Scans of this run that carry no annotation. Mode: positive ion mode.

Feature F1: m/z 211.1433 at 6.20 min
++++ [> 50 %]: [211.1411]
+++ [15–50 %]: [154.0739]
++ [4–15 %]: [84.9577 86.0951 114.0901 155.0791 155.1477 164.1063 183.1478 185.1640 195.1749 209.1257]

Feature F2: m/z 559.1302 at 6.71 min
++++ [> 50 %]: [559.1342]
++ [4–15 %]: [225.0623 269.0419 286.9928 302.0647 356.0573 373.0989 516.9316 519.2620]
+ [≤ 4 %]: [227.0421 283.0298 346.7911 375.0704 499.1961]

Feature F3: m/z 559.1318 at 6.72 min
++++ [> 50 %]: [559.1322]
++ [4–15 %]: [188.0368 257.1073 279.8570 298.8569 301.2104 302.2076 342.2634 355.0659 373.0988 433.7837 464.8203 501.9947 537.0607]

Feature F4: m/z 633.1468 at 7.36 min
++++ [> 50 %]: [633.1517]
++ [4–15 %]: [223.0683 373.1003]
+ [≤ 4 %]: [225.0348 227.0383 242.0888 286.0030 297.0826 355.0694 357.0679 371.1092 372.1027 375.0982 398.7217]

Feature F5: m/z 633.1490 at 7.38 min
++++ [> 50 %]: [633.1474]
++ [4–15 %]: [225.0387 225.0649 258.9333 285.0215 299.0609 355.0740 357.0647 488.7928]
+ [≤ 4 %]: [162.9076 184.8828 249.9825 263.7959 371.0807]

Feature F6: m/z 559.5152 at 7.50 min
++++ [> 50 %]: [559.5209]
++ [4–15 %]: [366.9984]
+ [≤ 4 %]: [192.0669 266.8499 320.8062 384.9692 395.1303 400.7245 404.7359 415.1598 425.8965 432.8322 447.7054 522.6745]

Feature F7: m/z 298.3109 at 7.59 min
++++ [> 50 %]: [298.3145]
+++ [15–50 %]: [97.1024 125.1371 233.8960 296.2982]
++ [4–15 %]: [76.9305 188.9656 235.9014 237.2501 238.0745 254.2568 258.9109 296.2744]

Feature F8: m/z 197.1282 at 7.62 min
++++ [> 50 %]: [197.1260]
++ [4–15 %]: [98.0604 145.9344 154.0726 168.9771 169.1268 194.9946]

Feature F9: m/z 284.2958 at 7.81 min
++++ [> 50 %]: [284.2985]
+++ [15–50 %]: [233.9027 243.8841 261.8926]
++ [4–15 %]: [227.0294 236.8583 238.8704 241.8690 248.9036 251.9060 256.8894 258.8843 263.8682 279.8972]

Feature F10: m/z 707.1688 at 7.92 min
++++ [> 50 %]: [707.1708]
++ [4–15 %]: [223.0629 225.0532 226.0426 299.0645 300.0652 355.0652 372.1095 373.0869 431.0978]
+ [≤ 4 %]: [268.0016 269.9656 356.0599 371.0975]

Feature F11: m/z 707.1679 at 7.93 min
++++ [> 50 %]: [707.1695]
++ [4–15 %]: [225.0386 299.0632 301.0599]
+ [≤ 4 %]: [141.0930 190.8905 227.0452 283.0483 359.0323 447.1221 469.2919 499.8193 515.0891 702.8662]

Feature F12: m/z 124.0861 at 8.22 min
++++ [> 50 %]: [124.0864]
++ [4–15 %]: [103.9465]

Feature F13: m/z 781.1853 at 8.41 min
++++ [> 50 %]: [781.1863]
++ [4–15 %]: [207.0315 223.0662 225.0410 226.0401 282.0494 283.0342 285.0095 299.0584 300.0606 355.0667 371.0971 373.0925 447.1183]

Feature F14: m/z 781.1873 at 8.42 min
++++ [> 50 %]: [781.1848]
+++ [15–50 %]: [372.1059]
++ [4–15 %]: [225.0509 226.0424 283.0336 299.0674 301.0632 355.0614 357.0684 371.0963 373.1032 431.0882 445.1196 779.5219]

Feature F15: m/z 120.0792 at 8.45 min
++++ [> 50 %]: [120.0783]
+++ [15–50 %]: [91.0522]
++ [4–15 %]: [103.0512 115.9624]

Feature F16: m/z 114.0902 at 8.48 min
++++ [> 50 %]: [114.0894]
+++ [15–50 %]: [99.0026 100.0043]
++ [4–15 %]: [91.0029 97.0654 108.0116 112.0159]

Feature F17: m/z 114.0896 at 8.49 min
++++ [> 50 %]: [114.0895]
+++ [15–50 %]: [99.0068]
++ [4–15 %]: [74.9288 79.0540 89.9982 91.9639 92.9428 108.0079]

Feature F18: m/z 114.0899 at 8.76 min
++++ [> 50 %]: [114.0894]
++ [4–15 %]: [74.9356 96.0781 99.0062 108.0101]

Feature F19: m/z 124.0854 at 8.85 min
++++ [> 50 %]: [124.0855]
++ [4–15 %]: [106.0727]

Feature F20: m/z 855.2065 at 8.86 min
++++ [> 50 %]: [855.2091]
+++ [15–50 %]: [299.0593 355.0673 371.0954]
++ [4–15 %]: [225.0428 285.0063 298.0908 301.0572 356.0681 357.0653 361.0302 372.1005 373.1001 429.0938]

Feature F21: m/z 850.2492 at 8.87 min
++++ [> 50 %]: [223.0649 285.0130 299.0613 355.0668 371.1000]
+++ [15–50 %]: [149.0488 225.0417 300.0636 359.0294 372.1031 373.0875 429.0868 430.0924 445.1178]

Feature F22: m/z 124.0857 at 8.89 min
++++ [> 50 %]: [124.0856]
++ [4–15 %]: [123.0885 123.9636 124.0412]
+ [≤ 4 %]: [124.1549]

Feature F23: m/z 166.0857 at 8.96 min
++++ [> 50 %]: [120.0787]
+++ [15–50 %]: [166.0879]
++ [4–15 %]: [84.0484 93.0423 103.0529 123.0761 124.0855 125.0915 131.0487 149.0546 149.0677]

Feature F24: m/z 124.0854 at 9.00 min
++++ [> 50 %]: [124.0854]
++ [4–15 %]: [83.0620 107.0588 108.9145]

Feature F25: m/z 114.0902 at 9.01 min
++++ [> 50 %]: [114.0896]
++ [4–15 %]: [85.9911 91.0013 99.0020 100.0055]

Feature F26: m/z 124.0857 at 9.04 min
++++ [> 50 %]: [124.0853]
++ [4–15 %]: [83.0579 116.9708]

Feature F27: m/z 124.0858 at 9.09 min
++++ [> 50 %]: [124.0853]
++ [4–15 %]: [83.0675]

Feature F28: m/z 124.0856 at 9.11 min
++++ [> 50 %]: [124.0869]
++ [4–15 %]: [83.0595 107.0640 116.9677]

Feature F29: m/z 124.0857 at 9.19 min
++++ [> 50 %]: [124.0861]
++ [4–15 %]: [123.0895 123.9636]
+ [≤ 4 %]: [124.0395]

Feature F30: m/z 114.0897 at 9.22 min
++++ [> 50 %]: [114.0911]
++ [4–15 %]: [74.9372 86.0955]

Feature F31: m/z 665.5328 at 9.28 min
++++ [> 50 %]: [665.5318]
+ [≤ 4 %]: [115.0348 136.0599 157.1339 168.9797 190.9019 239.2335 353.2612 400.8946 434.9952 625.2324 636.4453 662.4602 662.4880]

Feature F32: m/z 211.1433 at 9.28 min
++++ [> 50 %]: [211.1456]
++ [4–15 %]: [81.0681 84.0765 86.0967 97.0933 98.0578 114.0903 121.0974 137.0958]

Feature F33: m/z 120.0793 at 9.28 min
++++ [> 50 %]: [120.0779]
++ [4–15 %]: [91.0557 94.0717 103.0498]
+ [≤ 4 %]: [100.0156]

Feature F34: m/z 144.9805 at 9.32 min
++++ [> 50 %]: [121.9641]
++ [4–15 %]: [123.9619 131.9601 144.9810]

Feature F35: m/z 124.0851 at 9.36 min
++++ [> 50 %]: [124.0853]
++ [4–15 %]: [83.0566]

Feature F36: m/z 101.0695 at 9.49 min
++++ [> 50 %]: [101.0713]

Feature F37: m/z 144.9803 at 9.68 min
++++ [> 50 %]: [121.9638]
+++ [15–50 %]: [131.9598 144.9806]
++ [4–15 %]: [103.9564 123.9650]

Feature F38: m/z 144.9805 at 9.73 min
++++ [> 50 %]: [121.9643]
+++ [15–50 %]: [144.9801]
++ [4–15 %]: [122.9712 123.9640 131.9570]

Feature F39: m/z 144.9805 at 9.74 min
++++ [> 50 %]: [121.9638]
++ [4–15 %]: [123.9633 131.9598 144.9814]

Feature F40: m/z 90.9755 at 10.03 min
++++ [> 50 %]: [78.9969 88.0009 88.9982]
+++ [15–50 %]: [88.0229]

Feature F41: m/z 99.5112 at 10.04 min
++++ [> 50 %]: [97.0087]
+++ [15–50 %]: [88.0031 98.0068]
++ [4–15 %]: [78.9975 87.0029 88.9986]

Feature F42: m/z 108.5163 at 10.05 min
++++ [> 50 %]: [87.0029 96.0086]
+++ [15–50 %]: [97.0083]
++ [4–15 %]: [77.9981 84.0018 86.0051 88.0032 105.0149 106.0118]

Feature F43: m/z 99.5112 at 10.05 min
++++ [> 50 %]: [97.0085]
+++ [15–50 %]: [87.0034 88.0029 96.0081 98.0053]
++ [4–15 %]: [89.0016 90.9463]

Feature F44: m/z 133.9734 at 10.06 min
++++ [> 50 %]: [115.9641 133.9741]
+++ [15–50 %]: [74.9362 84.9602 88.0195 116.9704]
++ [4–15 %]: [88.9505 92.9465 101.0112 110.0095 110.9546 113.9613 117.9590 119.0328]

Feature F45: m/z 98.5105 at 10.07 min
++++ [> 50 %]: [87.0028 96.0078]
+++ [15–50 %]: [97.0082]
++ [4–15 %]: [77.9973 86.0063 88.0035 88.0214 90.9454]

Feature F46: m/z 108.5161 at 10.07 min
++++ [> 50 %]: [87.0023 96.0076]
++ [4–15 %]: [77.9984 88.0023 95.0090 98.0125 105.0130]

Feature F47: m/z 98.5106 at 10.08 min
++++ [> 50 %]: [87.0023 96.0074]
++ [4–15 %]: [77.9960 86.0055 90.9470 97.0080]

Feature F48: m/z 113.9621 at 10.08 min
++++ [> 50 %]: [90.9455 113.9619]
+++ [15–50 %]: [100.9412 108.9560]

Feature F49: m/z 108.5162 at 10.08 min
++++ [> 50 %]: [87.0031 96.0082]
+++ [15–50 %]: [105.0124]
++ [4–15 %]: [77.9983 86.0048 95.0100]

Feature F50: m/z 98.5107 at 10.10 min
++++ [> 50 %]: [87.0027 96.0081]
++ [4–15 %]: [77.9978 90.9470 95.0098 97.0083]

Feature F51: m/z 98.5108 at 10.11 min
++++ [> 50 %]: [87.0026 96.0076]
++ [4–15 %]: [77.9976 86.0059 97.0085]

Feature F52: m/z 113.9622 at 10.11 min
++++ [> 50 %]: [90.9465 113.9627]
+++ [15–50 %]: [100.9415 108.9572]

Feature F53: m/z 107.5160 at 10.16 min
++++ [> 50 %]: [86.0053 95.0105 96.0079]
+++ [15–50 %]: [87.0029 88.9500 93.0181 94.0152 97.0067]
++ [4–15 %]: [88.9302 89.9312 98.0098 99.0110 105.9358]

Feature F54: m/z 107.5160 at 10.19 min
++++ [> 50 %]: [86.0057 87.0023]
+++ [15–50 %]: [93.0216 95.0100 96.0084]
++ [4–15 %]: [86.9336 88.9299 90.9435 98.0189 104.0156 105.0123]

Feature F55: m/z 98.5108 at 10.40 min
++++ [> 50 %]: [87.0022 96.0071]
++ [4–15 %]: [95.9462]

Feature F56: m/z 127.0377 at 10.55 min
++++ [> 50 %]: [127.0389]
+++ [15–50 %]: [102.9694]
++ [4–15 %]: [83.0077 84.9580 85.9627 86.9494 90.9089 98.9693 99.0877 120.9585]

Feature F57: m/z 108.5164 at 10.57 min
++++ [> 50 %]: [87.0039]
+++ [15–50 %]: [95.0112 96.0092 105.0158]

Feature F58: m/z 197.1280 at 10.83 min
++++ [> 50 %]: [197.1297]
+++ [15–50 %]: [154.0743]
++ [4–15 %]: [112.0739 169.1286 176.0060 180.1046 183.9140]
+ [≤ 4 %]: [98.0572 124.0934 131.9255 142.1405 161.0464 174.9819 176.9745]

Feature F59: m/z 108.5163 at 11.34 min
++++ [> 50 %]: [87.0030 96.0078]
+++ [15–50 %]: [95.0149]
++ [4–15 %]: [77.9944 97.9502]

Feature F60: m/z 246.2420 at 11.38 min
++++ [> 50 %]: [246.2448]
++ [4–15 %]: [106.0840 120.0546 135.0181 154.0692 172.1109 228.2302]
+ [≤ 4 %]: [102.0920 120.0765 124.0682 125.0955 159.0069 214.9160 222.0002]

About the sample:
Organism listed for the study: Homo sapiens
Acquired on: maXis
Study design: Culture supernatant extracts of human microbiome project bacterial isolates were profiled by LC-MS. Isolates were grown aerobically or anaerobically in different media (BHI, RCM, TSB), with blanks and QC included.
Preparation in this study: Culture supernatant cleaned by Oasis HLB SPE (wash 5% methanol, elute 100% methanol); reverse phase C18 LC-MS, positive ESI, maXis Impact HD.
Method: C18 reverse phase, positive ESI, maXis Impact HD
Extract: SPE, 100% methanol elution
Setting: anaerobic
Material: culture supernatant
Strain: Clostridium aldenense WAL-18727
Medium: reinforced clostridial medium
Project: HMP cultures full set
Repository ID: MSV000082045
